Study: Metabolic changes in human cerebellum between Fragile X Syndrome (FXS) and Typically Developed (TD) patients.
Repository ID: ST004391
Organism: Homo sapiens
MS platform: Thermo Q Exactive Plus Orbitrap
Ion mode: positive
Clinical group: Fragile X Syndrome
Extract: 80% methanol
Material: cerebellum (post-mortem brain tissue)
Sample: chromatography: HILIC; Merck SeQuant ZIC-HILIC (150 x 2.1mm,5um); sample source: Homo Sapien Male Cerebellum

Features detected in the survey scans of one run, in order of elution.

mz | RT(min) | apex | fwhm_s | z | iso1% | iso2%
155.920 | 9.12 | 2.7e4 | 40 | - | - | -
284.331 | 9.12 | 1.9e4 | 16 | - | - | -
275.052 | 9.14 | 1.0e5 | 10 | - | - | -
183.102 | 9.14 | 3.0e4 | 63 | - | - | -
126.128 | 9.14 | 2.2e4 | 32 | - | - | -
190.050 | 9.14 | 2.1e4 | 35 | - | - | -
192.138 | 9.14 | 2.0e4 | 10 | - | - | -
576.465 | 9.14 | 1.8e4 | 13 | - | - | -
290.269 | 9.14 | 1.8e4 | 25 | - | - | -
489.114 | 9.17 | 1.1e5 | 12 | - | - | -
297.034 | 9.17 | 3.5e4 | 9 | - | - | -
115.095 | 9.17 | 2.4e4 | 7 | - | - | -
230.175 | 9.17 | 2.2e4 | 35 | - | - | -
531.407 | 9.17 | 2.1e4 | 13 | - | - | -
244.227 | 9.17 | 1.7e4 | 15 | - | - | -
272.222 | 9.17 | 1.7e4 | 7 | - | - | -
276.119 | 9.19 | 6.5e4 | 10 | - | - | -
256.916 | 9.19 | 6.1e4 | 66 | - | - | -
235.092 | 9.19 | 4.9e4 | 12 | - | - | -
249.108 | 9.19 | 3.2e4 | 9 | - | - | -
147.065 | 9.19 | 2.4e4 | 51 | - | - | -
149.060 | 9.19 | 2.0e4 | 28 | - | - | -
180.138 | 9.19 | 1.8e4 | 15 | - | - | -
257.007 | 9.21 | 4.4e4 | 7 | - | - | -
160.181 | 9.21 | 2.4e4 | 19 | - | - | -
168.123 | 9.21 | 2.0e4 | 15 | - | - | -
388.181 | 9.24 | 5.2e4 | 41 | - | - | -
175.083 | 9.24 | 5.1e4 | 9 | - | - | -
89.073 | 9.24 | 2.5e4 | 25 | - | - | -
271.227 | 9.24 | 2.2e4 | 9 | - | - | -
263.053 | 9.24 | 1.8e4 | 7 | - | - | -
608.089 | 9.26 | 2.5e4 | 7 | - | - | -
119.090 | 9.26 | 2.3e4 | 31 | - | - | -
226.180 | 9.26 | 2.1e4 | 9 | - | - | -
285.200 | 9.26 | 2.1e4 | 9 | - | - | -
255.972 | 9.26 | 2.0e4 | 7 | - | - | -
139.075 | 9.26 | 1.9e4 | 15 | - | - | -
139.087 | 9.26 | 1.8e4 | 10 | - | - | -
134.081 | 9.29 | 4.1e4 | 9 | - | - | -
224.958 | 9.29 | 3.5e4 | 44 | - | - | -
309.041 | 9.29 | 2.9e4 | 28 | - | - | -
133.101 | 9.29 | 2.8e4 | 23 | - | - | -
200.863 | 9.29 | 2.5e4 | 32 | - | - | -
81.070 | 9.29 | 2.4e4 | 12 | - | - | -
152.107 | 9.29 | 2.2e4 | 31 | - | - | -
232.906 | 9.29 | 1.9e4 | 23 | - | - | -
236.868 | 9.29 | 1.8e4 | 10 | - | - | -
124.059 | 9.29 | 1.8e4 | 16 | - | - | -
260.053 | 9.31 | 6.4e4 | 12 | - | - | -
159.149 | 9.31 | 5.6e4 | 58 | - | - | -
418.379 | 9.31 | 2.9e4 | 37 | - | - | -
142.098 | 9.31 | 2.5e4 | 18 | - | - | -
153.102 | 9.31 | 2.2e4 | 12 | - | - | -
536.165 | 9.31 | 2.1e4 | 20 | - | - | -
184.889 | 9.34 | 4.2e4 | 28 | - | - | -
220.894 | 9.34 | 3.3e4 | 28 | - | - | -
122.007 | 9.34 | 3.0e4 | 32 | - | - | -
208.133 | 9.34 | 2.7e4 | 97 | - | - | -
221.928 | 9.34 | 2.3e4 | 26 | - | - | -
107.967 | 9.34 | 2.2e4 | 34 | - | - | -
125.082 | 9.34 | 2.1e4 | 34 | - | - | -
186.197 | 9.34 | 2.0e4 | 22 | - | - | -
185.117 | 9.34 | 1.9e4 | 15 | - | - | -
187.097 | 9.34 | 1.6e4 | 9 | - | - | -
226.994 | 9.36 | 2.4e4 | 32 | - | - | -
254.898 | 9.36 | 2.4e4 | 28 | - | - | -
151.087 | 9.36 | 1.8e4 | 15 | - | - | -
280.097 | 9.36 | 1.8e4 | 13 | - | - | -
247.897 | 9.36 | 1.7e4 | 10 | - | - | -
248.931 | 9.39 | 6.3e4 | 37 | - | - | -
162.983 | 9.39 | 4.7e4 | 444 | - | - | -
278.898 | 9.39 | 4.5e4 | 41 | - | - | -
180.902 | 9.39 | 4.4e4 | 25 | - | - | -
154.913 | 9.39 | 3.7e4 | 34 | - | - | -
134.081 | 9.39 | 3.4e4 | 12 | - | - | -
141.051 | 9.39 | 3.2e4 | 25 | - | - | -
174.113 | 9.39 | 2.5e4 | 13 | - | - | -
74.098 | 9.41 | 1.0e5 | 29 | - | - | -
262.103 | 9.41 | 5.1e4 | 12 | - | - | -
82.014 | 9.41 | 2.8e4 | 44 | - | - | -
308.007 | 9.41 | 2.8e4 | 20 | - | - | -
230.911 | 9.41 | 2.6e4 | 25 | - | - | -
255.064 | 9.41 | 2.3e4 | 9 | - | - | -
196.876 | 9.41 | 2.2e4 | 28 | - | - | -
156.955 | 9.41 | 2.2e4 | 22 | - | - | -
83.050 | 9.41 | 1.7e4 | 13 | - | - | -
263.013 | 9.43 | 5.7e4 | 15 | - | - | -
296.951 | 9.43 | 4.7e4 | 12 | - | - | -
214.981 | 9.43 | 2.9e4 | 34 | - | - | -
96.064 | 9.43 | 2.3e4 | 41 | - | - | -
139.942 | 9.43 | 2.0e4 | 12 | - | - | -
156.150 | 9.43 | 1.9e4 | 32 | - | - | -
231.097 | 9.46 | 5.7e4 | 13 | - | - | -
191.066 | 9.46 | 4.2e4 | 13 | - | - | -
262.151 | 9.46 | 4.2e4 | 15 | - | - | -
168.102 | 9.46 | 2.6e4 | 25 | - | - | -
284.995 | 9.46 | 2.3e4 | 7 | - | - | -
256.263 | 9.46 | 1.5e4 | 9 | - | - | -
298.947 | 9.48 | 2.7e4 | 9 | - | - | -
251.200 | 9.48 | 1.7e4 | 20 | - | - | -
154.123 | 9.48 | 1.7e4 | 20 | - | - | -
204.134 | 9.51 | 5.0e4 | 10 | - | - | -
337.977 | 9.51 | 4.2e4 | 13 | - | - | -
191.139 | 9.51 | 3.1e4 | 16 | - | - | -
224.881 | 9.51 | 2.8e4 | 31 | - | - | -
238.936 | 9.51 | 2.8e4 | 28 | - | - | -
258.911 | 9.51 | 2.6e4 | 25 | - | - | -
294.206 | 9.51 | 1.8e4 | 22 | - | - | -
278.211 | 9.51 | 1.6e4 | 16 | - | - | -
238.972 | 9.53 | 7.5e4 | 15 | - | - | -
234.145 | 9.53 | 6.4e4 | 12 | - | - | -
279.999 | 9.53 | 3.4e4 | 15 | - | - | -
249.929 | 9.53 | 3.0e4 | 26 | - | - | -
132.991 | 9.53 | 2.9e4 | 44 | - | - | -
120.966 | 9.53 | 2.7e4 | 12 | - | - | -
684.202 | 9.53 | 2.4e4 | 32 | - | - | -
124.044 | 9.53 | 2.0e4 | 19 | - | - | -
126.066 | 9.53 | 1.8e4 | 23 | - | - | -
207.972 | 9.56 | 4.4e4 | 12 | - | - | -
228.123 | 9.56 | 3.2e4 | 98 | - | - | -
239.970 | 9.56 | 2.0e4 | 9 | - | - | -
663.453 | 9.56 | 1.9e4 | 7 | - | - | -
139.087 | 9.56 | 1.9e4 | 12 | - | - | -
213.148 | 9.56 | 1.9e4 | 19 | - | - | -
138.055 | 9.56 | 1.6e4 | 10 | - | - | -
185.990 | 9.58 | 1.1e5 | 13 | - | - | -
201.964 | 9.58 | 5.6e4 | 12 | - | - | -
260.954 | 9.58 | 4.8e4 | 15 | - | - | -
154.923 | 9.58 | 4.3e4 | 35 | - | - | -
124.087 | 9.58 | 4.2e4 | 41 | - | - | -
283.045 | 9.58 | 3.2e4 | 6 | - | - | -
136.912 | 9.58 | 3.1e4 | 31 | - | - | -
155.107 | 9.58 | 2.9e4 | 56 | - | - | -
179.982 | 9.58 | 2.3e4 | 9 | - | - | -
173.165 | 9.58 | 2.0e4 | 29 | - | - | -
138.091 | 9.58 | 2.0e4 | 22 | - | - | -
247.129 | 9.60 | 1.4e5 | 10 | - | - | -
240.968 | 9.60 | 2.6e4 | 10 | - | - | -
124.076 | 9.60 | 2.4e4 | 18 | - | - | -
285.200 | 9.60 | 2.0e4 | 12 | - | - | -
126.078 | 9.60 | 1.9e4 | 10 | - | - | -
78.956 | 9.63 | 3.4e4 | 44 | - | - | -
166.123 | 9.63 | 2.1e4 | 15 | - | - | -
187.108 | 9.63 | 1.9e4 | 12 | - | - | -
256.175 | 9.63 | 1.8e4 | 12 | - | - | -
157.984 | 9.63 | 1.7e4 | 32 | - | - | -
140.082 | 9.65 | 5.1e4 | 35 | - | - | -
300.906 | 9.65 | 2.9e4 | 129 | - | - | -
166.086 | 9.65 | 2.8e4 | 126 | - | - | -
180.102 | 9.65 | 2.7e4 | 47 | - | - | -
183.186 | 9.65 | 2.2e4 | 15 | - | - | -
232.140 | 9.68 | 9.5e4 | 19 | - | - | -
161.128 | 9.68 | 4.4e4 | 22 | - | - | -
150.991 | 9.68 | 3.7e4 | 127 | - | - | -
380.131 | 9.68 | 3.3e4 | 7 | - | - | -
167.154 | 9.68 | 2.8e4 | 23 | - | - | -
139.075 | 9.68 | 2.2e4 | 9 | - | - | -
308.000 | 9.68 | 2.2e4 | 13 | - | - | -
74.103 | 9.68 | 2.2e4 | 9 | - | - | -
131.082 | 9.68 | 1.7e4 | 10 | - | - | -
221.077 | 9.70 | 6.8e4 | 12 | - | - | -
306.005 | 9.70 | 4.5e4 | 13 | - | - | -
248.088 | 9.70 | 3.9e4 | 13 | - | - | -
183.149 | 9.70 | 2.9e4 | 73 | - | - | -
143.118 | 9.70 | 2.8e4 | 61 | - | - | -
188.092 | 9.70 | 2.5e4 | 9 | - | - | -
156.955 | 9.70 | 2.2e4 | 12 | - | - | -
169.097 | 9.70 | 1.5e4 | 9 | - | - | -
276.983 | 9.73 | 1.3e5 | 15 | - | - | -
357.055 | 9.73 | 5.4e4 | 10 | - | - | -
129.139 | 9.73 | 3.2e4 | 20 | - | - | -
160.181 | 9.73 | 2.9e4 | 16 | - | - | -
140.107 | 9.73 | 2.8e4 | 123 | - | - | -
229.235 | 9.73 | 2.1e4 | 23 | - | - | -
153.102 | 9.73 | 2.1e4 | 18 | - | - | -
184.133 | 9.73 | 2.0e4 | 25 | - | - | -
244.067 | 9.75 | 7.9e4 | 12 | - | - | -
278.978 | 9.75 | 7.9e4 | 13 | - | - | -
104.120 | 9.75 | 5.5e4 | 7 | - | - | -
219.027 | 9.75 | 5.4e4 | 15 | - | - | -
245.057 | 9.75 | 4.2e4 | 10 | - | - | -
322.016 | 9.75 | 3.7e4 | 10 | - | - | -
200.201 | 9.75 | 3.5e4 | 143 | - | - | -
314.939 | 9.75 | 3.1e4 | 6 | - | - | -
307.948 | 9.75 | 3.0e4 | 184 | - | - | -
166.065 | 9.75 | 2.7e4 | 57 | - | - | -
209.154 | 9.75 | 2.6e4 | 47 | - | - | -
156.158 | 9.75 | 2.6e4 | 135 | - | - | -
195.138 | 9.75 | 2.4e4 | 45 | - | - | -
79.042 | 9.75 | 2.3e4 | 16 | - | - | -
223.075 | 9.78 | 1.3e5 | 12 | - | - | -
104.097 | 9.78 | 1.1e5 | 9 | - | - | -
320.021 | 9.78 | 1.0e5 | 12 | - | - | -
290.146 | 9.78 | 9.4e4 | 12 | - | - | -
280.012 | 9.78 | 9.1e4 | 13 | - | - | -
104.114 | 9.78 | 7.6e4 | 15 | - | - | -
298.965 | 9.78 | 6.6e4 | 15 | - | - | -
104.118 | 9.78 | 6.3e4 | 19 | - | - | -
383.116 | 9.78 | 5.9e4 | 6 | - | - | -
243.033 | 9.78 | 4.8e4 | 10 | - | - | -
318.009 | 9.78 | 4.6e4 | 12 | - | - | -
244.079 | 9.78 | 4.5e4 | 6 | - | - | -
193.095 | 9.78 | 3.9e4 | 9 | - | - | -
381.079 | 9.78 | 3.2e4 | 10 | - | - | -
171.142 | 9.78 | 3.2e4 | 61 | - | - | -
610.184 | 9.78 | 2.9e4 | 76 | - | - | -
114.105 | 9.78 | 2.9e4 | 105 | - | - | -
300.976 | 9.78 | 2.7e4 | 9 | - | - | -
709.516 | 9.78 | 2.6e4 | 82 | - | - | -
758.220 | 9.78 | 2.5e4 | 29 | - | - | -
160.116 | 9.78 | 2.4e4 | 50 | - | - | -
199.011 | 9.78 | 2.2e4 | 37 | - | - | -
272.258 | 9.78 | 2.0e4 | 18 | - | - | -
280.990 | 9.80 | 6.6e4 | 16 | - | - | -
262.140 | 9.80 | 6.3e4 | 12 | - | - | -
133.097 | 9.80 | 4.8e4 | 20 | - | - | -
334.967 | 9.80 | 4.0e4 | 13 | - | - | -
124.087 | 9.80 | 3.1e4 | 7 | - | - | -
206.083 | 9.80 | 3.0e4 | 57 | - | - | -
89.073 | 9.80 | 2.8e4 | 32 | - | - | -
170.129 | 9.80 | 2.6e4 | 16 | - | - | -
533.387 | 9.80 | 2.0e4 | 20 | - | - | -
152.071 | 9.82 | 3.6e4 | 28 | - | - | -
157.984 | 9.82 | 2.3e4 | 28 | - | - | -
199.170 | 9.82 | 2.2e4 | 42 | - | - | -
212.104 | 9.85 | 4.9e4 | 50 | - | - | -
155.997 | 9.85 | 3.8e4 | 51 | - | - | -
142.098 | 9.85 | 2.8e4 | 42 | - | - | -
74.095 | 9.87 | 5.5e4 | 22 | - | - | -
134.081 | 9.87 | 4.6e4 | 13 | - | - | -
258.279 | 9.87 | 4.0e4 | 16 | - | - | -
283.019 | 9.87 | 2.5e4 | 16 | - | - | -
152.107 | 9.87 | 2.4e4 | 20 | - | - | -
308.279 | 9.87 | 2.4e4 | 20 | - | - | -
155.107 | 9.87 | 2.3e4 | 20 | - | - | -
243.027 | 9.87 | 2.2e4 | 10 | - | - | -
219.174 | 9.87 | 2.2e4 | 75 | - | - | -
260.197 | 9.90 | 9.6e4 | 13 | - | - | -
104.113 | 9.90 | 8.2e4 | 19 | - | - | -
156.150 | 9.90 | 2.8e4 | 20 | - | - | -
235.913 | 9.90 | 2.5e4 | 16 | - | - | -
124.044 | 9.90 | 2.4e4 | 13 | - | - | -
145.170 | 9.90 | 2.3e4 | 19 | - | - | -
232.906 | 9.90 | 2.3e4 | 16 | - | - | -
309.041 | 9.90 | 2.3e4 | 28 | - | - | -
297.242 | 9.92 | 3.6e4 | 28 | - | - | -
147.065 | 9.92 | 2.9e4 | 32 | - | - | -
536.165 | 9.92 | 2.8e4 | 35 | - | - | -
212.212 | 9.92 | 2.1e4 | 15 | - | - | -
276.155 | 9.95 | 4.7e4 | 12 | - | - | -
353.207 | 9.95 | 3.5e4 | 127 | - | - | -
577.414 | 9.95 | 3.0e4 | 97 | - | - | -
197.154 | 9.95 | 2.4e4 | 7 | - | - | -
241.216 | 9.95 | 2.1e4 | 18 | - | - | -
183.186 | 9.95 | 1.6e4 | 12 | - | - | -
212.106 | 9.97 | 5.6e4 | 53 | - | - | -
214.981 | 9.97 | 2.9e4 | 70 | - | - | -
260.934 | 9.97 | 2.8e4 | 28 | - | - | -
164.136 | 9.97 | 2.7e4 | 44 | - | - | -
115.095 | 9.97 | 2.3e4 | 47 | - | - | -
230.248 | 9.97 | 2.1e4 | 13 | - | - | -
122.086 | 9.97 | 2.0e4 | 9 | - | - | -
237.955 | 9.99 | 9.3e4 | 69 | - | - | -
304.161 | 9.99 | 6.0e4 | 15 | - | - | -
170.118 | 9.99 | 3.3e4 | 78 | - | - | -
769.930 | 9.99 | 3.1e4 | 20 | - | - | -
236.921 | 9.99 | 2.7e4 | 19 | - | - | -
171.157 | 9.99 | 2.6e4 | 12 | - | - | -
117.139 | 9.99 | 2.4e4 | 22 | - | - | -
256.263 | 9.99 | 2.3e4 | 15 | - | - | -
174.007 | 9.99 | 2.3e4 | 32 | - | - | -
198.185 | 9.99 | 2.1e4 | 16 | - | - | -
231.134 | 9.99 | 1.8e4 | 9 | - | - | -
238.952 | 10.02 | 8.1e4 | 51 | - | - | -
258.939 | 10.02 | 6.2e4 | 69 | - | - | -
180.904 | 10.02 | 4.3e4 | 69 | - | - | -
78.956 | 10.02 | 2.8e4 | 32 | - | - | -
133.101 | 10.02 | 2.7e4 | 51 | - | - | -
151.087 | 10.02 | 2.3e4 | 25 | - | - | -
162.113 | 10.02 | 1.8e4 | 16 | - | - | -
164.930 | 10.04 | 7.0e4 | 76 | - | - | -
205.155 | 10.04 | 3.7e4 | 9 | - | - | -
153.102 | 10.04 | 2.9e4 | 56 | - | - | -
190.050 | 10.04 | 2.8e4 | 69 | - | - | -
230.175 | 10.04 | 2.7e4 | 123 | - | - | -
97.040 | 10.04 | 2.6e4 | 127 | - | - | -
74.100 | 10.04 | 2.6e4 | 10 | - | - | -
126.078 | 10.04 | 2.4e4 | 19 | - | - | -
160.116 | 10.04 | 2.4e4 | 18 | - | - | -
173.156 | 10.04 | 2.3e4 | 12 | - | - | -
138.091 | 10.04 | 1.9e4 | 16 | - | - | -
166.065 | 10.04 | 1.8e4 | 16 | - | - | -
240.988 | 10.07 | 3.0e4 | 12 | - | - | -
140.996 | 10.07 | 2.2e4 | 29 | - | - | -
293.907 | 10.07 | 2.0e4 | 10 | - | - | -
315.889 | 10.07 | 1.5e4 | 12 | - | - | -
265.112 | 10.09 | 5.1e4 | 28 | - | - | -
82.014 | 10.09 | 2.7e4 | 88 | - | - | -
336.882 | 10.09 | 2.7e4 | 32 | - | - | -
96.064 | 10.09 | 2.2e4 | 35 | - | - | -
154.913 | 10.09 | 2.2e4 | 20 | - | - | -
197.165 | 10.09 | 1.9e4 | 12 | - | - | -
166.046 | 10.12 | 1.7e4 | 10 | - | - | -
262.907 | 10.14 | 3.0e4 | 29 | - | - | -
141.102 | 10.14 | 2.7e4 | 78 | - | - | -
254.898 | 10.14 | 2.3e4 | 9 | - | - | -
149.096 | 10.14 | 2.1e4 | 29 | - | - | -
234.879 | 10.14 | 2.1e4 | 25 | - | - | -
213.123 | 10.14 | 1.9e4 | 25 | - | - | -
97.065 | 10.14 | 1.5e4 | 20 | - | - | -
94.066 | 10.16 | 3.6e4 | 295 | - | - | -
244.227 | 10.16 | 1.9e4 | 15 | - | - | -
230.911 | 10.16 | 1.7e4 | 9 | - | - | -
212.957 | 10.19 | 3.3e4 | 56 | - | - | -
125.082 | 10.19 | 2.5e4 | 29 | - | - | -
278.211 | 10.19 | 2.3e4 | 7 | - | - | -
107.049 | 10.19 | 2.0e4 | 20 | - | - | -
229.236 | 10.19 | 2.0e4 | 15 | - | - | -
137.071 | 10.19 | 1.9e4 | 12 | - | - | -
203.007 | 10.21 | 4.7e4 | 57 | - | - | -
364.065 | 10.21 | 4.2e4 | 12 | - | - | -
157.097 | 10.21 | 2.9e4 | 63 | - | - | -
183.186 | 10.21 | 2.4e4 | 7 | - | - | -
173.165 | 10.21 | 2.1e4 | 31 | - | - | -
127.123 | 10.24 | 9.6e4 | 194 | - | - | -
684.202 | 10.24 | 2.7e4 | 19 | - | - | -
152.107 | 10.24 | 2.6e4 | 31 | - | - | -
136.912 | 10.24 | 2.1e4 | 9 | - | - | -
211.169 | 10.24 | 2.0e4 | 15 | - | - | -
155.047 | 10.24 | 1.6e4 | 13 | - | - | -
134.081 | 10.26 | 4.6e4 | 32 | - | - | -
184.133 | 10.26 | 1.8e4 | 12 | - | - | -
98.985 | 10.29 | 3.5e4 | 44 | - | - | -
306.094 | 10.29 | 3.3e4 | 12 | - | - | -
225.016 | 10.29 | 2.5e4 | 9 | - | - | -
226.994 | 10.29 | 2.4e4 | 29 | - | - | -
155.997 | 10.29 | 2.3e4 | 7 | - | - | -
767.006 | 10.29 | 2.1e4 | 18 | - | - | -
290.269 | 10.29 | 2.0e4 | 37 | - | - | -
261.037 | 10.31 | 3.8e4 | 10 | - | - | -
488.358 | 10.31 | 3.3e4 | 86 | - | - | -
171.157 | 10.31 | 2.8e4 | 15 | - | - | -
533.387 | 10.31 | 2.6e4 | 44 | - | - | -
758.220 | 10.31 | 2.4e4 | 25 | - | - | -
175.144 | 10.34 | 9.3e4 | 16 | - | - | -
283.019 | 10.34 | 5.7e4 | 10 | - | - | -
234.939 | 10.34 | 2.6e4 | 50 | - | - | -
164.128 | 10.36 | 4.9e4 | 136 | - | - | -
124.043 | 10.36 | 3.6e4 | 20 | - | - | -
830.504 | 10.36 | 2.7e4 | 9 | - | - | -
139.087 | 10.36 | 2.5e4 | 18 | - | - | -
174.112 | 10.36 | 2.5e4 | 13 | - | - | -
226.180 | 10.36 | 2.3e4 | 47 | - | - | -
830.590 | 10.38 | 5.6e4 | 32 | - | - | -
485.010 | 10.38 | 4.7e4 | 15 | - | - | -
830.756 | 10.38 | 3.0e4 | 10 | - | - | -
211.169 | 10.38 | 1.9e4 | 10 | - | - | -
203.184 | 10.38 | 1.5e4 | 12 | - | - | -
483.015 | 10.41 | 8.3e4 | 12 | - | - | -
427.095 | 10.41 | 4.4e4 | 10 | - | - | -
139.075 | 10.41 | 2.4e4 | 10 | - | - | -
128.144 | 10.41 | 2.2e4 | 19 | - | - | -
343.054 | 10.43 | 1.6e5 | 9 | - | - | -
130.050 | 10.43 | 1.2e5 | 13 | - | - | -
84.045 | 10.43 | 7.5e4 | 12 | - | - | -
361.017 | 10.43 | 7.0e4 | 12 | - | - | -
287.087 | 10.43 | 6.2e4 | 10 | - | - | -
363.013 | 10.43 | 3.3e4 | 7 | - | - | -
164.107 | 10.43 | 3.0e4 | 94 | - | - | -
73.077 | 10.43 | 2.9e4 | 91 | - | - | -
228.123 | 10.43 | 2.6e4 | 82 | - | - | -
120.102 | 10.43 | 2.5e4 | 47 | - | - | -
167.154 | 10.43 | 2.0e4 | 7 | - | - | -
145.170 | 10.43 | 1.9e4 | 25 | - | - | -
255.195 | 10.43 | 1.8e4 | 9 | - | - | -
766.776 | 10.46 | 8.9e4 | 19 | - | - | -
349.062 | 10.46 | 7.5e4 | 12 | - | - | -
277.103 | 10.46 | 7.0e4 | 9 | - | - | -
365.035 | 10.46 | 3.5e4 | 9 | - | - | -
102.055 | 10.46 | 2.6e4 | 7 | - | - | -
212.109 | 10.46 | 2.5e4 | 10 | - | - | -
711.935 | 10.48 | 5.0e4 | 15 | - | - | -
712.363 | 10.48 | 3.3e4 | 13 | - | - | -
270.148 | 10.48 | 2.9e4 | 10 | - | - | -
206.083 | 10.48 | 2.4e4 | 10 | - | - | -
133.097 | 10.48 | 2.1e4 | 23 | - | - | -
370.233 | 10.48 | 1.8e4 | 23 | - | - | -
93.041 | 10.48 | 1.6e4 | 10 | - | - | -
906.006 | 10.51 | 2.9e4 | 9 | - | - | -
437.346 | 10.51 | 2.5e4 | 16 | - | - | -
182.009 | 10.51 | 2.3e4 | 10 | - | - | -
253.216 | 10.51 | 1.8e4 | 15 | - | - | -
712.006 | 10.53 | 8.3e4 | 10 | - | - | -
708.513 | 10.53 | 5.0e4 | 85 | - | - | -
242.642 | 10.53 | 4.3e4 | 12 | - | - | -
124.059 | 10.53 | 2.1e4 | 12 | - | - | -
199.133 | 10.53 | 2.0e4 | 25 | - | - | -
74.095 | 10.56 | 6.0e4 | 22 | - | - | -
664.740 | 10.56 | 3.3e4 | 7 | - | - | -
132.089 | 10.56 | 3.2e4 | 48 | - | - | -
